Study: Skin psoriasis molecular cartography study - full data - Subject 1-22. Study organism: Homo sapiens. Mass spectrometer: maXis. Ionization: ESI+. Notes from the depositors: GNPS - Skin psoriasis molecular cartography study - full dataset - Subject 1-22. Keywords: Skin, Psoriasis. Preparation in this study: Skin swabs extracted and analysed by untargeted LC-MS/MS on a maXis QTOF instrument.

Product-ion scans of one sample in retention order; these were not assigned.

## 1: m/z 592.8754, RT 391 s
strong, above 50% of base peak	592.8752, 590.8901, 584.3614, 155.0959
medium, 15-50%	133.0902, 590.3918, 139.0753, 247.2094, 584.8739, 199.1327, 581.8759, 582.3832, 210.1186, 374.7602, 274.1700, 483.3630, 521.3544, 80.0528, 166.0902, 173.0901, 217.1295, 395.2250, 107.0494, 188.0983, 381.3078, 102.0674, 117.0876, 190.1185

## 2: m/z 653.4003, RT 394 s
strong, above 50% of base peak	653.4019, 637.4104
medium, 15-50%	425.7456, 650.3938, 191.1450, 619.3986, 651.4076, 237.1291, 650.4523, 188.0791, 337.2272, 95.0949, 159.1143, 611.4302, 644.3594, 482.7643, 361.1962, 97.0610, 192.1220, 600.3226, 140.0744, 219.1084, 121.0638, 577.3997, 159.0810, 167.1063, 211.1428, 449.2509

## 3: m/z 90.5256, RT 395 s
strong, above 50% of base peak	88.0200

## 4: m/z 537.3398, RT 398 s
strong, above 50% of base peak	537.3392
medium, 15-50%	535.3403, 439.7563, 441.2751, 265.1603, 227.1226, 345.2586, 234.1965, 514.8431, 428.7701
weak, below 15%	518.3331, 99.0414, 101.0637, 526.8522, 113.1122, 236.0468, 206.1294, 428.2681, 504.8066, 521.3409, 219.2085, 231.1413, 245.1273, 505.3606, 211.1371, 500.3455, 330.2076, 342.2142

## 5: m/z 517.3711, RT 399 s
strong, above 50% of base peak	245.1364, 89.0606, 517.3732, 327.2496, 107.0864, 497.3482, 151.1128, 137.0943, 85.1023, 295.1528, 415.2324
medium, 15-50%	508.3498, 327.2949, 232.1351, 247.1313, 228.1422, 499.3477, 311.2617, 224.1185, 188.1036, 398.1826, 509.2602, 210.1176, 312.2480, 315.2094, 117.0553, 123.0381, 139.1151

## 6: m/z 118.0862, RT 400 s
strong, above 50% of base peak	118.0862
medium, 15-50%	107.5168, 95.5200

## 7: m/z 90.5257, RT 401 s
strong, above 50% of base peak	88.0207
medium, 15-50%	88.5299, 88.0909, 82.2087

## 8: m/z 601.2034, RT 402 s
strong, above 50% of base peak	601.2062
medium, 15-50%	567.4100
weak, below 15%	137.1339, 594.4135, 165.1206, 283.1813, 355.2590, 580.4466, 243.0587, 395.2842, 153.0914, 381.1030, 259.1669, 449.3841, 307.2276, 365.2274, 149.0598, 151.0640, 253.1188, 533.2964, 572.3711, 599.4088, 167.1089, 391.2473, 126.0978, 207.1383, 257.1514, 349.2371

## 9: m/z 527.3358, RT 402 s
strong, above 50% of base peak	177.1096, 245.1395, 227.1309, 227.1016, 525.3190, 95.0465, 376.8914, 171.0988, 459.7427, 469.3620, 83.0834
medium, 15-50%	157.1046, 237.1749, 200.1088, 105.0676, 255.1438, 396.7361, 189.1601, 429.7585, 158.1129, 333.2017, 364.1417, 162.0871, 165.0939, 219.1407, 317.7062, 267.2079, 93.0741

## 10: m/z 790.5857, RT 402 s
strong, above 50% of base peak	790.5867
medium, 15-50%	177.1103, 113.1341, 610.3641, 201.1479, 213.1117, 729.6042, 788.4091, 239.1078, 398.2263, 787.4631, 119.0858, 565.2498, 257.1164, 171.1029, 201.1732, 275.1650, 451.1643, 520.3381, 227.1359, 565.3396, 397.2371, 355.2365, 366.1892, 639.3734, 181.1618, 183.2118, 159.0592

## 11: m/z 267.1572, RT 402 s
strong, above 50% of base peak	267.1543, 83.0888
medium, 15-50%	97.1041, 109.1037, 110.9575, 197.0497, 232.8749
weak, below 15%	265.2542

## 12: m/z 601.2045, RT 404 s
strong, above 50% of base peak	601.2017
medium, 15-50%	381.1000
weak, below 15%	233.0818, 227.1275, 177.1190, 397.2588, 599.4297, 480.1623, 179.0674, 479.1710, 469.2711, 193.0916, 164.0799, 341.2107, 215.1537, 585.4073, 150.0686, 298.2621, 369.9840, 167.0985, 235.1464, 391.1685, 91.0541, 173.1319, 285.1099, 333.1943, 354.2665, 382.0948

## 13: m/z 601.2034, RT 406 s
strong, above 50% of base peak	601.2053
medium, 15-50%	381.0929
weak, below 15%	233.0776, 479.1690, 211.1311, 133.0852, 342.7805, 343.1155, 389.9702, 165.1333, 598.4064, 275.2803, 133.1245, 99.0453, 382.0897, 583.3453, 265.1601, 503.3223, 415.2283, 483.7650, 222.1319, 598.6042, 278.2668, 480.2253, 569.2986, 371.2431, 594.4238, 197.1194

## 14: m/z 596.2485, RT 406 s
strong, above 50% of base peak	149.0583, 163.0747, 577.3517, 193.0849
medium, 15-50%	105.0513, 228.1242, 177.1113, 593.3896, 89.0589, 341.1017, 243.1113, 409.3029, 359.3133, 147.0785, 95.0871, 207.1294, 229.1553, 281.1460, 105.0350, 579.3528, 150.0607, 175.1098, 223.0989, 415.3499, 191.1477, 295.1801, 524.3588, 583.3380

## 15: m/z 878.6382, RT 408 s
strong, above 50% of base peak	878.6323, 133.0893
medium, 15-50%	875.4849, 270.9570, 379.2094, 365.2541, 226.1530, 211.1400, 267.1679, 428.1323, 846.5291, 391.2986, 298.1730, 435.2448, 157.0847, 201.1620, 360.8262, 594.1431, 183.2119, 270.1690, 526.2774, 809.5314, 101.0617, 195.0790, 257.0399, 321.2346, 647.4062, 273.1375

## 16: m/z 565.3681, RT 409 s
strong, above 50% of base peak	565.3710
medium, 15-50%	563.3593, 563.3956, 305.2657, 547.3589, 214.8741, 527.3226, 323.0759, 151.1521, 225.0036, 252.1678, 563.4933, 155.1028, 209.1200, 340.1727, 119.0859, 131.9643, 483.2541, 173.0929, 303.1991, 265.1508, 95.0272, 229.1616, 147.1197, 127.1090, 352.9474, 256.1643, 309.6858

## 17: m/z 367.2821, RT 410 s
strong, above 50% of base peak	367.2840
medium, 15-50%	365.2009, 322.2152, 210.0322, 315.1778, 275.1189, 365.2640, 147.0738, 263.0797, 89.0610, 365.1284, 325.1982, 245.0650, 250.0759, 326.6553, 147.1172, 233.1844, 350.3265, 261.0554, 177.0117, 257.1834, 355.3340, 288.1357, 350.2409
weak, below 15%	340.0149, 96.8575, 106.0931

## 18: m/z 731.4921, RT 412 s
strong, above 50% of base peak	695.4772, 729.4527, 289.1887, 227.1257, 728.4452, 729.5320
medium, 15-50%	715.4554, 351.1790, 125.0953, 163.1569, 287.1882, 729.6632, 179.1419, 299.1727, 367.2308, 543.3374, 133.1269, 283.1720, 430.2572, 191.1533, 299.2552, 405.0830, 681.4800, 269.1809, 614.3881, 172.1055, 575.3760, 702.4492

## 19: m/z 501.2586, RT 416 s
strong, above 50% of base peak	501.2598
medium, 15-50%	401.2069, 445.1917, 327.1408
weak, below 15%	215.0483, 87.0676, 345.1476, 236.1536, 195.1355, 364.2099, 217.1676, 195.1162, 446.1965, 263.1828, 235.9825, 245.1521, 140.1088, 289.2266, 473.3022, 178.0818, 337.1907, 410.9013, 115.1105, 371.1015, 418.3454, 267.1743, 316.1985, 251.1994

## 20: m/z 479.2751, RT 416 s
strong, above 50% of base peak	465.3777, 219.0049, 479.2759
medium, 15-50%	349.1403, 136.9985, 283.1735, 191.0103, 477.3151, 423.2136, 237.0205, 220.0113, 405.2036
weak, below 15%	293.0828, 173.0001, 177.1137, 341.2806, 426.3611, 274.0186, 227.1555, 477.2721, 194.0695, 247.1701, 373.2185, 192.0118, 294.2213, 202.0002, 133.0841, 155.0704

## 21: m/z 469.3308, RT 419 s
strong, above 50% of base peak	469.3356, 423.2635, 201.1623, 151.1105, 95.0852
medium, 15-50%	452.3348, 127.0887, 161.1369, 261.1871, 328.2872, 451.3644, 107.0844, 454.3240, 249.1430, 175.1098, 451.2614, 221.1110, 219.0995, 279.2062, 349.1776, 181.1003, 239.1539, 295.2315, 191.1741, 215.1421, 245.0681, 462.2866, 111.0769

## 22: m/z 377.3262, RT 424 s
strong, above 50% of base peak	195.1237, 95.0871, 151.0991, 277.1369, 362.4096, 113.1332, 109.0994, 196.1255, 237.1625, 171.1000, 358.6839, 355.1873
medium, 15-50%	183.2143, 365.1700, 133.0888, 341.2728, 242.1295, 89.0581, 177.1384, 253.1943, 317.2099, 121.0986, 361.2600

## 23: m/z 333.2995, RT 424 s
strong, above 50% of base peak	149.0606, 151.0965, 309.2061, 199.0666, 333.3029, 187.1504
medium, 15-50%	236.1258, 105.0349, 106.0356, 155.1445, 165.0897, 151.1273, 153.1232, 166.9082, 331.2989, 147.0808, 281.1491, 99.1144, 259.0290
weak, below 15%	279.2025

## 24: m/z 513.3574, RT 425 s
strong, above 50% of base peak	513.3575, 436.3260, 453.3430, 217.1963
medium, 15-50%	435.3256, 137.0965, 495.3631, 511.4014, 203.1819, 189.1710, 451.6916, 454.3436, 155.0876, 177.1146, 195.1425, 257.1949, 375.2447, 157.0994, 131.0840, 499.8600, 262.1578, 479.3429, 121.0986, 185.1339, 289.1789, 459.7633, 82.9076, 132.0759

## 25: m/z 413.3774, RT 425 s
strong, above 50% of base peak	413.3732
medium, 15-50%	395.3656, 159.1127, 393.3399, 188.7939, 95.0871, 175.1491, 162.1349, 147.0446, 177.1225, 411.3643, 125.0573, 167.1447, 121.0920, 147.1161, 396.3860, 97.1010, 285.1263, 125.1351, 143.0820, 217.1936, 358.3225, 111.0788, 203.2110, 286.8577, 384.3138, 133.0996, 235.1675

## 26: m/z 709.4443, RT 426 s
strong, above 50% of base peak	709.4496, 707.4441
medium, 15-50%	183.1039, 691.4284, 353.3052, 351.2430, 245.1393, 187.1523, 227.1222, 213.0852, 337.2122, 280.1966, 677.4289, 567.4251, 308.1931, 453.2604, 475.3045, 549.3475, 217.1438, 551.7889, 370.2246, 397.2782, 437.2703, 366.1887, 139.0775, 365.2269, 503.3194, 674.9661

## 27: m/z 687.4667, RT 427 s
strong, above 50% of base peak	227.1308, 481.3469, 214.1110, 189.1171, 651.4431, 416.2349
medium, 15-50%	415.2307, 575.8811, 499.3537, 228.1317, 219.1421, 685.3959, 669.4412, 181.0841, 265.1827, 641.4354, 187.0580, 278.2202, 92.0546, 287.1711, 321.2307, 341.2105, 638.4583, 161.1317, 185.1326, 245.1329, 555.3112, 685.4430

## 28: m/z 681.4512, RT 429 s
strong, above 50% of base peak	245.1375, 366.2120, 679.4091, 167.1037, 679.5352, 679.4630, 541.3373, 678.4418, 171.1034, 383.2031, 195.1400, 460.7534, 189.1521, 443.2607, 679.8409
medium, 15-50%	123.1220, 380.2138, 187.1152, 243.1702, 501.3684, 321.1775, 667.4526, 217.1969, 397.2113, 167.0728, 175.0940, 224.7499, 263.1827

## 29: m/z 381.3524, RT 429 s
strong, above 50% of base peak	105.0676, 157.0996, 176.1056, 131.0887, 161.1318, 179.1046, 159.1145, 185.0678, 255.2059, 165.1614, 106.9568, 379.1679, 145.0992, 181.1832, 219.1495, 289.2164, 347.3004, 237.2301, 361.2075, 159.9731, 135.1137, 347.1374, 369.2350
medium, 15-50%	93.0664, 301.1047, 379.3266, 110.1006, 171.0976

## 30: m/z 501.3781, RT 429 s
strong, above 50% of base peak	501.3706
medium, 15-50%	255.2295, 401.2191, 389.2719, 175.1151, 310.2070, 203.1461, 321.6871, 260.2273, 499.3540, 267.0508, 210.1329, 122.1006, 197.1529, 330.3808, 151.0737, 215.1188, 225.1077, 395.7230, 499.1053, 97.0649, 227.1345, 273.1735, 332.1574, 237.2179, 250.1261, 487.3440, 403.2445

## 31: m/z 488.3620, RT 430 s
strong, above 50% of base peak	488.3615
medium, 15-50%	127.0775, 485.3228, 481.1799, 233.1522, 159.0741, 327.2338
weak, below 15%	417.2847, 125.0908, 177.1660, 305.2515, 191.1807, 213.1290, 106.0705, 109.1016, 185.1137, 147.1195, 169.1219, 381.2805, 208.1291, 267.1677, 296.2057, 163.1416, 227.1674, 177.1227, 229.1462, 327.3129, 393.3064

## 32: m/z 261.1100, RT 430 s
strong, above 50% of base peak	261.1087
medium, 15-50%	244.1321, 200.1256, 259.1508, 101.0596, 209.1514, 109.1016, 227.1644, 217.1939, 160.9854
weak, below 15%	234.8295

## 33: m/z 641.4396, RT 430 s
strong, above 50% of base peak	417.3201, 639.4692, 221.1422, 147.0809, 159.1268, 143.0917, 176.1478, 639.3869, 311.2293, 453.3311, 125.0997, 111.0454, 174.1378, 325.1334, 435.3060, 627.4670, 137.1315, 293.1802, 431.2886, 462.2950, 638.4255, 135.0744, 229.1553, 295.1016, 349.2629, 381.2572
medium, 15-50%	178.0898, 353.1151

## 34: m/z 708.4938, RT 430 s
strong, above 50% of base peak	708.4961, 546.4385
medium, 15-50%	706.5184, 705.4539, 706.5646, 183.0934, 210.1387, 705.5240, 706.4704, 673.4544, 567.3216, 641.4407, 149.1422, 706.4034, 200.1453, 265.1860, 238.1649, 333.6953, 355.2738, 309.1259, 535.8333, 520.8277, 640.4291, 230.1464, 257.1545, 387.2623, 245.1831, 377.2310

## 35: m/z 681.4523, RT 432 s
strong, above 50% of base peak	679.4447, 495.3502, 265.1373, 649.4352, 493.3334, 177.1279, 678.4198, 333.1687, 317.2099, 325.1891, 361.1921, 643.4608, 298.2550
medium, 15-50%	246.1458, 281.1992, 347.2371, 229.1551, 190.0470, 249.1490, 348.2343, 483.3332, 602.3060, 637.3886, 339.2743, 436.3191, 85.0995, 126.8914, 127.0751

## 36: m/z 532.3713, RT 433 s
strong, above 50% of base peak	389.4795, 201.1308, 123.0822, 261.1708, 495.4079, 219.1435, 453.3505, 409.2987, 449.2910, 494.3951, 456.3429, 135.1090, 249.1836, 261.1451, 179.1072, 459.2863, 497.3665, 125.0929, 243.2073, 189.1328, 245.0648, 334.9383, 384.3024, 399.3058, 497.3381, 328.2521, 207.0864, 383.3015

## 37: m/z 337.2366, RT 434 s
strong, above 50% of base peak	171.1082, 193.1264, 185.1382, 97.1003, 291.1938, 251.0861, 109.0664, 279.1565, 335.3354, 238.0914, 292.1943, 293.0972, 293.2095, 337.2347, 139.1105, 292.1144, 321.2418, 298.2898, 321.2881, 165.0900
medium, 15-50%	278.3499, 335.1825, 245.1958, 263.2023, 255.1947

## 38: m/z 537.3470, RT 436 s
strong, above 50% of base peak	498.3243, 365.3074, 93.0703, 469.3578, 209.1171, 245.1457, 181.1198, 165.1283, 175.1126, 519.3339, 280.2337, 515.3124, 189.1085, 517.3316, 458.2182, 383.3253, 449.3358, 495.3112, 123.0383, 205.1260, 227.1280, 128.1195, 142.1469, 163.1133, 499.3633, 533.6548, 139.1129, 305.2483

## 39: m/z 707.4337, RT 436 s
strong, above 50% of base peak	705.4308, 707.4366, 227.1253, 438.2195
medium, 15-50%	481.3661, 125.0946, 133.1292, 397.2235, 704.4677, 158.0879, 222.1558, 141.0989, 410.7524, 123.1199, 393.2870, 519.3519, 698.4194, 275.1586, 123.0757, 267.2329, 417.7400, 453.2275, 464.3280, 333.1475, 502.2996, 96.0882, 177.1361, 194.1167

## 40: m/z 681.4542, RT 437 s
strong, above 50% of base peak	679.4468, 681.4639, 678.4215, 493.3503
medium, 15-50%	663.4530, 415.2363, 402.2314, 123.0824, 277.1771, 169.1152, 411.2401, 163.1087, 317.2246, 497.3307, 121.0923, 246.1056, 533.2993, 243.1301, 215.1801, 313.2573, 134.0851, 338.3125, 348.2311, 201.1508, 227.1255, 469.2544, 653.3989, 183.0986

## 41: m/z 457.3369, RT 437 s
strong, above 50% of base peak	439.3438, 441.3286, 109.0601, 271.2451, 455.3074, 221.2264, 167.1038, 147.0859
medium, 15-50%	217.1413, 217.1941, 268.1827, 417.2607, 440.3360, 455.3503, 122.1029, 165.1641, 195.0707, 333.7028, 421.3763, 435.2987, 86.0707, 135.1161, 220.1839, 285.2444, 321.2347, 439.3854, 249.1485, 150.0956

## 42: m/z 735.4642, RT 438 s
strong, above 50% of base peak	733.4444, 735.4659
medium, 15-50%	698.4559, 295.1632, 529.2732, 165.1359, 163.1468, 195.1011, 519.3590, 701.6644, 101.0617, 268.1175, 323.1793, 301.2187, 399.4293, 315.1883, 625.3660, 261.0233, 366.2615, 479.3808, 317.1820, 684.4777, 255.1216, 731.4633, 732.3920, 159.0993, 183.1069, 408.3063

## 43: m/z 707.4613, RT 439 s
strong, above 50% of base peak	707.4598
medium, 15-50%	229.1614, 395.3633, 221.1199, 705.4302, 171.1211, 135.0837, 221.0075, 691.4516, 410.2085, 461.2059, 213.1175, 207.1323, 539.3643, 267.1678, 375.2221, 387.1099, 299.1624, 395.2526, 245.1334, 293.2116, 407.2024, 453.3569, 244.0546, 283.1564, 361.2416, 507.3824, 291.7577

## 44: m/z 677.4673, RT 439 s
strong, above 50% of base peak	193.1208, 677.4692, 675.4095, 675.4383, 370.2443, 639.4488, 674.5095, 269.1479, 205.1952, 455.3882, 519.3606, 631.3809, 437.3707, 193.0628, 140.0664, 196.1438, 177.1270, 161.1369, 321.1277, 173.1320, 361.2454, 616.4176, 303.1989, 659.4393, 201.1817, 165.0465, 325.1909, 130.1549

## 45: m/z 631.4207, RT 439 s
strong, above 50% of base peak	629.4704, 628.5139, 370.2596, 109.1078, 201.1450, 317.1782, 135.1184, 381.2961, 511.8657, 581.4576, 155.0086, 151.1094, 513.3555, 177.1281, 333.1691, 240.2095, 628.4710, 223.1323, 301.1858, 157.0896, 483.2406, 107.0905, 257.1546, 453.2992, 230.1586, 611.4824, 612.4482, 217.1354

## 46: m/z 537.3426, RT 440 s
strong, above 50% of base peak	245.1389, 275.1998, 537.3418
medium, 15-50%	519.3298, 535.3741, 194.1166, 165.1320, 277.2199, 319.2316, 352.2974, 535.3681, 437.3456, 227.1249, 262.0519, 155.0877, 339.1648, 520.3701, 203.1744, 379.2375, 475.2936, 320.9459, 369.1815, 350.2457, 381.3892, 83.0834, 523.4091, 349.2464, 381.2572

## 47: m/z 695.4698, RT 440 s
strong, above 50% of base peak	415.2291, 509.3553, 693.4208, 187.1152, 157.1020, 215.1392, 262.2258, 693.5176, 127.0752, 184.0754, 227.1351, 282.2338, 326.2385, 391.2944
medium, 15-50%	269.1862, 333.1617, 452.3557, 243.1513, 558.3232, 217.1177, 159.0892, 177.0751, 233.1540, 512.2884, 124.0856, 243.1237, 493.3660, 507.2748

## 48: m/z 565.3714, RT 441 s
strong, above 50% of base peak	565.3647, 562.3967
medium, 15-50%	563.3987, 507.2793, 563.3495, 187.1315, 133.0993, 183.1042, 393.3893, 125.0944, 346.2158, 269.9401, 369.2274, 530.2935, 332.2262, 210.1070, 143.1084, 215.1333, 337.1261, 185.0380, 264.1608, 117.0553, 184.1062, 312.2586, 351.2236, 458.3711, 562.4645, 141.0917

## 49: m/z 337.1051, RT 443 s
strong, above 50% of base peak	283.1697, 164.9929, 135.1183, 296.1647, 149.0646, 168.0817, 335.2770, 321.2737, 275.0266, 159.1068
medium, 15-50%	320.3052, 335.2187, 125.0975, 215.0751, 309.9060, 177.0090, 322.8006

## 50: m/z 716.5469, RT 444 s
strong, above 50% of base peak	716.5491, 465.3320, 503.3100
medium, 15-50%	133.0847, 685.3990, 373.1919, 383.2155, 351.2240, 402.2275, 245.1398, 157.1072, 471.2677, 339.2090, 478.3153, 387.0945, 81.0699, 227.1796, 421.2702, 700.4331, 225.1139, 405.1432, 449.2580, 229.1856, 457.3548, 89.0604, 211.0967, 374.2334, 598.5270

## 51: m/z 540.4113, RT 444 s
strong, above 50% of base peak	540.4150, 523.4119, 197.2340
medium, 15-50%	201.1198, 199.1511, 495.4042, 155.1052, 173.1007, 191.1061, 377.2352, 267.2330, 415.2288, 109.1017, 273.0489, 97.8914, 211.0909, 531.4115, 171.1004, 241.1472, 243.1859, 350.2895, 207.1181, 509.3367, 215.1364, 205.1203, 225.1526, 231.1581, 151.1472
